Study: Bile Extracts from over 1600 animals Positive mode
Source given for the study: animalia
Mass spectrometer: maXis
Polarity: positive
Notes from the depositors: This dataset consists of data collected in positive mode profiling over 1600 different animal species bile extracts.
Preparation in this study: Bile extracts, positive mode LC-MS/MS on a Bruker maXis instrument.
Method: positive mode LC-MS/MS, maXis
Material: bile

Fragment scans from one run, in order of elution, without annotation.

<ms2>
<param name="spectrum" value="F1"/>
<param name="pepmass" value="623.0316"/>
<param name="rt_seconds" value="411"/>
<ms2>
<ion mz="165.091" intensity="8"/>
<ion mz="290.927" intensity="9"/>
<ion mz="331.948" intensity="10"/>
<ion mz="351.953" intensity="9"/>
<ion mz="393.973" intensity="19"/>
<ion mz="413.976" intensity="14"/>
<ion mz="415.971" intensity="17"/>
<ion mz="455.988" intensity="22"/>
<ion mz="475.997" intensity="19"/>
<ion mz="477.986" intensity="40"/>
<ion mz="540.007" intensity="100"/>
<ion mz="541.015" intensity="13"/>
<ion mz="558.017" intensity="29"/>
<ion mz="623.033" intensity="93"/>
</ms2>
</ms2>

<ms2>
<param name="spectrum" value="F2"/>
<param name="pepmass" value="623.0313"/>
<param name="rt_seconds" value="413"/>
<ms2>
<ion mz="331.955" intensity="12"/>
<ion mz="351.961" intensity="8"/>
<ion mz="393.971" intensity="25"/>
<ion mz="395.968" intensity="9"/>
<ion mz="413.979" intensity="14"/>
<ion mz="415.970" intensity="17"/>
<ion mz="455.986" intensity="19"/>
<ion mz="457.989" intensity="8"/>
<ion mz="475.989" intensity="25"/>
<ion mz="477.989" intensity="37"/>
<ion mz="540.005" intensity="100"/>
<ion mz="541.004" intensity="13"/>
<ion mz="558.013" intensity="34"/>
<ion mz="623.028" intensity="83"/>
</ms2>
</ms2>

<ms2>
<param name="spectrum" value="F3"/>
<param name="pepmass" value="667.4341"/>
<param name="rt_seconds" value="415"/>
<ms2>
<ion mz="119.092" intensity="2"/>
<ion mz="155.076" intensity="1"/>
<ion mz="162.021" intensity="1"/>
<ion mz="184.072" intensity="5"/>
<ion mz="201.072" intensity="1"/>
<ion mz="216.927" intensity="1"/>
<ion mz="271.159" intensity="2"/>
<ion mz="389.261" intensity="4"/>
<ion mz="391.231" intensity="1"/>
<ion mz="621.964" intensity="2"/>
<ion mz="622.005" intensity="2"/>
<ion mz="622.045" intensity="6"/>
<ion mz="665.479" intensity="1"/>
<ion mz="667.436" intensity="100"/>
</ms2>
</ms2>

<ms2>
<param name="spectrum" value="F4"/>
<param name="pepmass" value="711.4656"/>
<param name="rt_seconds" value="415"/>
<ms2>
<ion mz="123.047" intensity="2"/>
<ion mz="154.011" intensity="2"/>
<ion mz="184.058" intensity="3"/>
<ion mz="184.078" intensity="5"/>
<ion mz="185.075" intensity="3"/>
<ion mz="295.838" intensity="2"/>
<ion mz="316.181" intensity="2"/>
<ion mz="381.077" intensity="2"/>
<ion mz="405.108" intensity="2"/>
<ion mz="407.323" intensity="2"/>
<ion mz="643.949" intensity="2"/>
<ion mz="680.179" intensity="2"/>
<ion mz="709.513" intensity="3"/>
<ion mz="711.456" intensity="100"/>
</ms2>
</ms2>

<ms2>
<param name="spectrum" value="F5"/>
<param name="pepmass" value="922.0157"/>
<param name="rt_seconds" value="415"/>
<ms2>
<ion mz="184.067" intensity="7"/>
<ion mz="227.145" intensity="4"/>
<ion mz="239.128" intensity="5"/>
<ion mz="301.061" intensity="9"/>
<ion mz="301.141" intensity="43"/>
<ion mz="302.144" intensity="9"/>
<ion mz="462.195" intensity="4"/>
<ion mz="536.031" intensity="4"/>
<ion mz="580.821" intensity="5"/>
<ion mz="587.216" intensity="5"/>
<ion mz="785.512" intensity="5"/>
<ion mz="918.565" intensity="6"/>
<ion mz="919.524" intensity="10"/>
<ion mz="922.011" intensity="100"/>
</ms2>
</ms2>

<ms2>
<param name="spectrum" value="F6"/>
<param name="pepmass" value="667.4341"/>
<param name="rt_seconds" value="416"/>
<ms2>
<ion mz="184.074" intensity="7"/>
<ion mz="200.951" intensity="3"/>
<ion mz="232.134" intensity="2"/>
<ion mz="252.801" intensity="2"/>
<ion mz="271.150" intensity="2"/>
<ion mz="325.151" intensity="2"/>
<ion mz="389.276" intensity="3"/>
<ion mz="391.188" intensity="2"/>
<ion mz="540.016" intensity="2"/>
<ion mz="621.941" intensity="2"/>
<ion mz="622.002" intensity="5"/>
<ion mz="622.041" intensity="8"/>
<ion mz="646.864" intensity="2"/>
<ion mz="667.433" intensity="100"/>
</ms2>
</ms2>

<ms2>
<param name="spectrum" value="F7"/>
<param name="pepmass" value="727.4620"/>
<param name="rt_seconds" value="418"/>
<ms2>
<ion mz="146.982" intensity="4"/>
<ion mz="184.072" intensity="34"/>
<ion mz="197.059" intensity="1"/>
<ion mz="542.402" intensity="2"/>
<ion mz="542.497" intensity="15"/>
<ion mz="543.435" intensity="1"/>
<ion mz="543.491" intensity="4"/>
<ion mz="666.481" intensity="7"/>
<ion mz="667.421" intensity="2"/>
<ion mz="667.488" intensity="3"/>
<ion mz="725.276" intensity="1"/>
<ion mz="725.452" intensity="11"/>
<ion mz="725.567" intensity="2"/>
<ion mz="727.460" intensity="100"/>
</ms2>
</ms2>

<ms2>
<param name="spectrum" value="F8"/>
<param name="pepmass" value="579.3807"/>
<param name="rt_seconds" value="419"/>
<ms2>
<ion mz="171.060" intensity="3"/>
<ion mz="184.071" intensity="3"/>
<ion mz="199.066" intensity="2"/>
<ion mz="287.154" intensity="2"/>
<ion mz="295.112" intensity="2"/>
<ion mz="301.142" intensity="19"/>
<ion mz="302.123" intensity="3"/>
<ion mz="302.149" intensity="2"/>
<ion mz="303.183" intensity="2"/>
<ion mz="309.205" intensity="2"/>
<ion mz="319.137" intensity="2"/>
<ion mz="465.236" intensity="3"/>
<ion mz="577.425" intensity="2"/>
<ion mz="579.373" intensity="100"/>
</ms2>
</ms2>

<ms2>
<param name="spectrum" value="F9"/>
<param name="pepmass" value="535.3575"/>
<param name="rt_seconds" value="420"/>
<ms2>
<ion mz="140.044" intensity="2"/>
<ion mz="184.070" intensity="2"/>
<ion mz="186.926" intensity="2"/>
<ion mz="216.074" intensity="3"/>
<ion mz="237.101" intensity="2"/>
<ion mz="287.091" intensity="2"/>
<ion mz="359.157" intensity="2"/>
<ion mz="381.195" intensity="3"/>
<ion mz="395.350" intensity="2"/>
<ion mz="421.206" intensity="2"/>
<ion mz="455.214" intensity="2"/>
<ion mz="532.390" intensity="2"/>
<ion mz="533.346" intensity="3"/>
<ion mz="535.356" intensity="100"/>
</ms2>
</ms2>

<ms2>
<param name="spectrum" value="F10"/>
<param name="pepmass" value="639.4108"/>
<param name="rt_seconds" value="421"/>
<ms2>
<ion mz="122.062" intensity="1"/>
<ion mz="164.920" intensity="1"/>
<ion mz="177.116" intensity="1"/>
<ion mz="184.067" intensity="2"/>
<ion mz="216.086" intensity="1"/>
<ion mz="264.254" intensity="1"/>
<ion mz="291.195" intensity="1"/>
<ion mz="317.100" intensity="1"/>
<ion mz="331.209" intensity="1"/>
<ion mz="334.163" intensity="1"/>
<ion mz="353.143" intensity="1"/>
<ion mz="365.141" intensity="1"/>
<ion mz="637.400" intensity="11"/>
<ion mz="639.405" intensity="100"/>
</ms2>
</ms2>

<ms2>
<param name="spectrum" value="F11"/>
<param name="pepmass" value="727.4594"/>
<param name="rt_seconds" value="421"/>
<ms2>
<ion mz="146.981" intensity="7"/>
<ion mz="184.074" intensity="42"/>
<ion mz="185.074" intensity="4"/>
<ion mz="259.160" intensity="5"/>
<ion mz="542.416" intensity="5"/>
<ion mz="542.487" intensity="18"/>
<ion mz="543.435" intensity="3"/>
<ion mz="543.495" intensity="7"/>
<ion mz="666.420" intensity="3"/>
<ion mz="666.491" intensity="9"/>
<ion mz="667.477" intensity="5"/>
<ion mz="725.424" intensity="3"/>
<ion mz="725.552" intensity="3"/>
<ion mz="727.462" intensity="100"/>
</ms2>
</ms2>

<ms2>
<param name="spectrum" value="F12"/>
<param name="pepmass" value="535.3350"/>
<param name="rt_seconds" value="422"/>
<ms2>
<ion mz="138.900" intensity="60"/>
<ion mz="170.105" intensity="63"/>
<ion mz="171.064" intensity="100"/>
<ion mz="172.029" intensity="61"/>
<ion mz="183.063" intensity="70"/>
<ion mz="199.059" intensity="57"/>
<ion mz="216.925" intensity="60"/>
<ion mz="228.105" intensity="58"/>
<ion mz="253.190" intensity="57"/>
<ion mz="271.122" intensity="63"/>
<ion mz="272.898" intensity="58"/>
<ion mz="301.152" intensity="87"/>
<ion mz="496.785" intensity="61"/>
<ion mz="520.277" intensity="60"/>
</ms2>
</ms2>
